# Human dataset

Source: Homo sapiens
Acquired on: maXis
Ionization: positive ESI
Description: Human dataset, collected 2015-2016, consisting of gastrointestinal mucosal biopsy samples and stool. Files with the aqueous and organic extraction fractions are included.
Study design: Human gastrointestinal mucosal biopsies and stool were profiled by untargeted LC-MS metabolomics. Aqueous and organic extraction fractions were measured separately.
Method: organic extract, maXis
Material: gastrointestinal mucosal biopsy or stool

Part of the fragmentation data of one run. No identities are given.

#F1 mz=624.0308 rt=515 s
393.969 3
413.974 2
455.986 3
475.992 3
477.988 6
540.004 11
558.014 4
622.028 100
624.032 2

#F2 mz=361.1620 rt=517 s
116.982 35
130.998 51
139.004 32
140.985 55
142.977 42
148.987 34
150.978 42
151.002 65
152.982 41
153.018 38
153.987 52
154.998 38
156.989 33
164.991 85
165.017 31
167.003 78
170.992 54
174.987 59
176.994 61
179.007 54
179.033 50
181.011 54
181.032 31
182.992 43
184.984 47
185.008 100
187.000 36
191.004 68
193.024 41
198.999 39
201.002 35
207.018 32
211.026 61
213.015 33
223.024 81
239.031 36

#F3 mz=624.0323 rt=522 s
331.953 3
393.968 3
415.971 2
455.986 3
475.992 3
477.988 5
540.004 13
558.014 4
622.028 100
624.031 3

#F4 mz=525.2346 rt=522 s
95.083 2
98.988 2
101.061 2
104.105 2
105.072 3
127.119 2
155.011 2
155.094 2
172.120 2
183.916 2
184.077 2
197.236 2
198.036 2
208.214 2
211.153 2
219.029 2
227.036 2
255.147 2
260.163 2
260.731 2
267.303 2
286.024 2
294.116 2
313.199 2
314.120 2
314.978 2
316.129 2
321.215 2
341.305 4
391.163 11
392.176 2
393.175 2
435.106 2
449.208 2
478.332 2
525.236 100

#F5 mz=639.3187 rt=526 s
119.092 12
147.018 14
151.038 10
165.037 11
173.016 11
179.032 10
184.078 27
185.006 12
205.025 10
213.075 10
235.149 13
243.175 11
257.085 10
260.134 16
297.125 24
299.131 10
301.134 14
313.122 11
323.179 15
330.197 10
337.026 11
352.243 11
353.185 100
353.265 10
354.188 18
354.216 12
371.198 18
426.323 11
487.078 10
515.582 14
527.201 15
557.276 10
583.257 44
584.251 17
589.868 10
639.320 55

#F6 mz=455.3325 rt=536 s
118.921 7
144.006 9
151.148 7
163.104 8
165.088 7
173.969 8
179.109 7
184.072 8
186.991 7
187.113 7
192.180 7
199.030 7
200.913 7
201.018 10
202.008 7
207.186 7
212.090 7
230.086 6
240.812 8
247.984 8
248.100 9
252.118 10
276.088 7
315.130 9
317.247 8
330.739 7
332.219 8
335.011 7
339.215 8
352.087 7
374.214 7
374.952 9
439.187 7
453.215 8
453.342 8
455.333 100

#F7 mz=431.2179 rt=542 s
46.045 10
95.085 11
96.894 12
124.078 13
125.108 14
126.964 12
130.998 10
133.928 22
135.082 11
135.105 14
147.066 12
162.075 13
163.005 11
163.152 11
174.985 11
182.111 11
184.072 11
185.069 11
191.979 11
193.115 12
203.171 12
207.011 12
218.965 14
223.105 11
250.155 12
276.993 11
281.311 11
291.147 11
305.247 11
314.209 11
328.181 14
328.407 11
339.203 12
350.998 11
413.379 11
431.215 100

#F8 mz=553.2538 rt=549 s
95.089 3
102.966 3
129.063 2
133.081 3
135.075 3
135.116 4
184.072 3
211.098 3
217.119 3
219.018 3
238.102 3
255.103 3
257.243 3
263.160 2
279.002 3
285.104 6
299.248 3
302.750 3
313.207 4
327.098 3
331.248 3
336.180 3
337.207 4
417.808 3
419.178 10
420.181 4
426.327 3
426.824 5
430.669 2
433.157 3
437.992 2
478.322 6
533.307 3
549.411 3
551.300 4
553.255 100

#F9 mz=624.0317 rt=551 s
331.953 3
393.969 3
413.976 3
415.970 2
455.986 4
475.993 3
477.988 6
540.005 12
558.013 5
622.028 100
624.031 2

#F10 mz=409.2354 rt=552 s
93.069 13
123.077 27
124.998 15
137.094 10
151.076 23
152.081 11
159.047 18
163.010 9
173.068 11
178.118 11
182.106 9
184.042 11
184.072 100
187.004 9
189.019 11
192.141 9
215.107 15
220.952 14
235.107 10
241.124 18
250.180 14
255.135 10
264.268 62
265.268 19
269.109 14
270.155 9
279.105 12
292.176 10
297.111 37
298.126 17
313.076 10
325.174 11
326.182 10
353.169 21
378.204 10
409.233 11

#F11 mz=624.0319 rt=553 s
393.969 3
413.977 2
415.972 2
455.985 2
475.992 4
477.988 4
540.005 12
558.014 4
622.028 100
624.032 2

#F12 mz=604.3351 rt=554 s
95.085 11
107.091 9
126.048 8
135.049 9
137.160 9
138.053 8
149.132 9
179.109 8
184.072 12
212.043 9
214.048 9
215.957 8
225.021 9
227.015 8
232.935 8
235.133 10
237.903 10
238.066 11
245.116 9
249.876 8
307.111 9
309.978 9
310.370 8
328.158 10
328.224 8
347.158 9
349.176 8
356.168 10
377.366 9
381.198 8
399.176 9
427.765 11
462.329 8
471.137 8
506.352 8
604.331 100

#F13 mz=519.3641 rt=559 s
121.098 10
123.079 9
149.139 8
162.910 10
163.040 8
163.145 8
175.001 8
181.084 10
184.072 15
213.139 8
275.919 8
283.141 9
291.965 11
293.196 9
304.172 10
311.113 8
317.169 8
330.085 10
333.275 10
336.953 9
341.710 8
342.320 11
343.251 8
349.027 8
369.247 9
377.030 9
393.217 9
406.726 8
411.833 8
417.065 9
447.272 8
461.359 10
481.065 11
502.781 11
506.355 8
519.365 100

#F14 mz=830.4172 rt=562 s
121.107 9
123.042 14
146.982 20
178.062 8
184.073 100
185.080 8
207.996 11
223.982 10
265.098 9
277.241 8
307.293 8
311.204 8
333.321 9
339.219 10
342.202 9
347.177 8
351.249 12
353.274 9
374.094 8
395.199 10
475.179 10
476.250 9
501.311 8
514.247 9
578.244 10
591.253 8
609.265 8
626.135 11
642.255 8
649.519 14
689.654 9
707.353 8
782.619 8
796.476 8
811.571 9
830.418 52

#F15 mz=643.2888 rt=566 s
108.861 3
109.027 3
115.963 3
125.061 3
134.058 3
154.103 3
184.073 9
202.036 3
215.059 4
217.154 3
219.869 3
236.941 4
244.982 3
245.076 3
255.316 3
265.169 3
274.084 3
284.846 3
297.130 4
300.112 3
313.203 3
330.283 3
332.244 3
339.222 4
354.182 3
357.204 3
357.794 3
393.186 3
404.092 4
412.196 3
476.125 3
529.326 3
577.163 3
598.435 3
623.322 3
643.291 100

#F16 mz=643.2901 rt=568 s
105.074 9
135.114 8
141.971 7
149.098 6
151.990 8
163.076 8
164.004 8
167.178 6
177.087 7
184.077 21
201.159 7
208.943 7
229.029 6
287.270 6
301.144 12
302.143 7
308.967 7
320.139 6
330.096 7
335.251 7
365.236 7
367.198 7
371.255 8
386.276 6
406.237 7
447.104 6
449.254 7
507.365 7
517.027 7
521.244 7
539.823 6
557.999 7
602.005 8
640.326 7
641.289 15
643.287 100

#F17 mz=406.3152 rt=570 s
98.980 11
105.067 8
113.958 8
116.966 10
124.997 9
130.994 9
140.991 8
147.119 8
167.070 10
170.987 8
171.024 8
171.058 9
173.005 10
184.066 100
185.004 9
185.042 11
185.069 13
186.070 7
187.018 11
189.001 14
199.022 12
207.116 8
223.092 7
241.067 8
264.260 52
265.262 45
265.333 9
269.082 8
294.202 9
322.158 10
328.179 8
360.315 32
361.310 18
362.328 11
371.213 8
406.314 22

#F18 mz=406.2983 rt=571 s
83.966 8
104.099 7
124.991 12
125.989 7
136.109 8
139.030 9
140.968 7
140.984 7
141.010 7
146.013 7
151.977 9
158.980 9
162.997 8
163.028 9
164.994 9
170.980 12
181.019 10
184.013 8
184.057 100
184.973 13
189.152 9
193.038 7
195.073 7
225.047 10
234.882 7
264.250 47
265.252 26
280.125 9
284.103 8
309.728 7
327.156 15
331.811 9
345.173 10
349.132 9
360.300 42
406.301 9

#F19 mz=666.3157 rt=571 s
97.055 5
159.103 5
171.090 6
179.088 5
182.176 5
184.060 7
198.987 5
221.125 5
222.060 6
243.073 5
253.054 5
253.126 5
264.244 8
279.084 4
281.150 5
283.087 5
301.355 4
310.148 5
331.174 5
373.940 5
415.032 4
433.122 5
445.375 4
565.200 11
566.212 7
592.280 5
598.352 6
602.624 5
621.263 100
621.356 5
621.976 29
622.267 51
623.267 19
625.000 5
625.224 6
632.216 4

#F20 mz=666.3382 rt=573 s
113.970 5
147.110 5
184.060 20
201.113 5
204.090 5
219.029 6
221.146 7
241.037 6
267.127 6
282.264 7
310.154 5
324.225 6
327.192 8
328.311 6
330.978 5
336.126 5
339.195 5
347.118 5
355.208 5
377.010 6
391.225 5
415.122 5
433.131 9
491.322 6
516.739 5
562.266 6
564.271 6
566.221 6
611.360 5
619.605 7
621.281 100
621.999 62
622.081 6
622.116 6
622.284 53
623.288 16

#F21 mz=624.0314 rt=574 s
393.970 3
455.986 2
475.991 3
477.988 5
540.004 10
558.015 3
622.029 100
624.031 2

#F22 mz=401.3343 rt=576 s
95.083 9
105.066 11
109.100 18
111.114 8
115.961 9
116.968 8
117.958 9
126.971 8
131.084 13
131.975 10
133.100 8
137.128 11
145.100 14
147.115 18
149.092 10
157.099 10
159.114 18
161.126 8
163.111 13
173.128 14
175.108 26
185.129 10
189.156 8
193.116 8
199.143 15
213.158 8
215.142 9
229.155 19
229.917 8
253.192 9
257.180 11
285.258 10
332.933 8
365.314 11
383.326 23
401.334 100

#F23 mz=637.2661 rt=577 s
144.059 2
147.108 9
161.120 3
174.999 3
184.063 4
189.157 4
239.030 4
260.975 3
264.252 2
266.963 2
269.117 3
283.101 3
295.092 4
296.089 3
305.222 2
313.068 3
337.004 44
338.004 5
351.149 3
364.914 2
393.061 32
394.067 9
449.118 3
469.087 11
470.094 3
496.588 2
525.147 38
526.149 14
527.154 4
578.639 2
581.207 100
581.375 2
582.208 36
583.214 5
599.290 3
637.265 28

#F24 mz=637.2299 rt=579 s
147.099 8
162.994 3
239.017 5
295.075 3
336.984 38
337.986 4
393.040 40
394.042 7
469.061 7
470.065 2
525.117 37
526.121 9
581.173 100
582.176 30
583.179 6
637.229 34

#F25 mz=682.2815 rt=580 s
147.098 5
184.052 3
239.019 6
295.068 3
336.983 16
337.985 6
338.991 4
393.040 21
394.044 11
394.110 2
395.044 4
469.063 2
470.062 7
523.964 2
525.118 18
526.120 20
527.124 10
581.173 38
582.176 100
583.178 33
584.178 7
585.479 2
637.229 21
638.232 57
639.236 22
639.313 3
640.235 4
659.230 2
665.737 2
682.275 4

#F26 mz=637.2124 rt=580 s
147.094 11
239.011 7
295.065 3
336.974 48
337.977 5
393.028 47
394.030 9
469.047 10
470.050 2
525.101 49
526.104 10
581.156 100
582.158 33
583.160 5
637.210 29

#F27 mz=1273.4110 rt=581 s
525.099 3
581.155 33
582.157 10
583.161 2
637.210 100
638.212 36
639.214 7

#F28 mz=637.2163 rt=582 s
147.095 12
239.012 6
295.066 3
336.975 41
337.977 4
393.029 48
394.032 7
469.048 9
525.103 45
526.106 11
527.107 2
581.159 100
582.161 34
583.162 6
637.213 30

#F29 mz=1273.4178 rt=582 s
525.102 4
581.158 35
582.160 11
637.212 100
638.215 33
639.217 6

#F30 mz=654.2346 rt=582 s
147.095 5
239.013 2
336.973 19
337.976 2
393.028 25
394.031 3
469.049 5
525.102 35
526.106 10
581.157 100
582.159 39
583.164 8
637.211 71
638.214 30
639.217 6

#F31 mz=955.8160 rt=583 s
336.973 4
393.028 8
525.103 12
526.105 4
581.157 69
582.160 22
583.161 5
637.212 100
638.214 35
639.218 10

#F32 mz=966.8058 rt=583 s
332.207 2
336.974 3
393.029 5
469.053 3
525.103 8
526.107 6
581.157 59
582.158 21
583.159 5
584.167 2
637.212 99
638.214 51
639.217 10
659.190 100
660.193 38
661.192 11
662.204 2
665.180 2

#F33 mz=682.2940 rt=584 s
133.091 10
169.061 9
169.134 9
184.056 13
189.145 9
239.022 14
269.089 9
319.106 9
336.991 53
337.991 11
378.020 10
387.036 9
389.193 9
393.044 22
394.048 17
395.047 19
444.219 10
449.103 16
469.079 13
471.075 9
506.321 9
525.127 20
526.131 35
527.139 23
577.852 9
581.181 90
581.262 9
582.188 100
583.191 58
584.196 12
621.968 11
637.242 49
638.243 88
639.251 30
639.311 10
644.219 9

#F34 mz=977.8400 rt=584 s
126.040 7
146.966 8
154.110 8
184.051 10
189.156 8
204.115 9
264.241 9
318.971 9
337.240 17
340.263 8
343.194 8
351.031 8
371.678 10
379.909 11
473.109 8
487.158 8
506.321 8
533.793 8
544.101 8
551.055 8
581.235 9
637.242 19
638.245 8
640.530 8
648.341 8
654.530 8
659.221 100
660.221 50
705.324 8
769.024 10
791.470 7
793.502 8
830.932 9
841.018 8
841.185 8
932.975 8

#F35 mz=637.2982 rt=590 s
105.067 12
147.112 28
172.056 12
184.068 25
189.167 11
193.927 12
204.080 16
225.030 42
237.025 12
239.043 23
255.021 11
269.189 23
272.211 14
281.089 29
282.095 18
284.810 12
297.120 28
300.061 14
300.295 16
337.023 44
337.151 23
349.150 12
393.086 49
437.099 11
469.121 15
523.158 15
524.154 15
524.182 13
525.170 56
526.178 16
552.841 13
573.016 13
579.219 16
581.238 100
582.239 24
637.294 29

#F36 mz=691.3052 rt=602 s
117.086 5
125.022 6
139.074 6
177.110 6
184.072 15
186.080 6
195.097 5
210.081 7
217.102 5
217.149 5
234.054 6
237.158 5
243.125 5
273.976 6
297.186 5
313.271 5
316.096 6
335.125 5
339.194 7
366.240 5
367.276 5
370.001 7
412.907 5
425.959 5
426.229 5
430.228 6
430.372 6
441.315 5
467.907 6
545.347 5
559.084 6
613.210 7
638.360 7
651.982 5
668.973 6
691.306 100

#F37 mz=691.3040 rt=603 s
103.018 5
124.086 5
125.078 5
137.056 9
138.087 5
140.068 5
151.069 5
159.111 6
171.098 5
181.020 6
184.072 11
203.172 5
223.014 7
233.124 5
236.145 6
237.114 6
251.170 5
275.112 6
288.880 5
332.322 5
366.050 7
366.119 6
373.127 6
406.238 5
436.111 6
439.140 9
449.196 6
487.171 6
512.207 5
535.587 5
550.297 5
618.138 5
671.350 5
689.311 7
689.430 10
691.305 100

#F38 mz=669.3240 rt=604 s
107.066 17
124.998 18
147.115 15
149.036 18
181.034 22
184.072 67
189.110 18
197.056 16
269.046 15
282.911 15
285.142 15
292.106 17
300.280 31
301.144 18
327.131 16
341.303 15
348.023 19
369.182 33
370.193 16
377.869 22
388.115 18
391.758 16
417.155 15
419.208 19
420.846 17
450.807 17
455.993 16
503.147 15
540.000 34
557.997 15
578.927 16
613.256 47
622.023 100
623.027 34
623.095 16
669.322 16

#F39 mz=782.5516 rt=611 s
124.996 4
146.979 15
184.070 100
577.508 4
578.508 2
599.487 7
600.492 5
723.477 6
724.483 3
782.550 9

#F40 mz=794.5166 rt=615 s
96.087 5
125.132 5
137.125 5
144.071 6
146.978 10
152.153 5
154.128 6
155.008 8
169.117 5
184.070 100
185.073 22
186.070 11
250.257 5
265.249 12
266.256 5
267.265 6
305.251 5
339.287 7
341.310 5
343.206 5
353.276 6
407.226 7
605.540 30
606.544 39
607.549 16
608.547 9
611.455 41
612.464 7
613.473 5
655.546 7
735.439 16
736.436 9
736.508 7
742.488 5
792.400 6
794.517 10
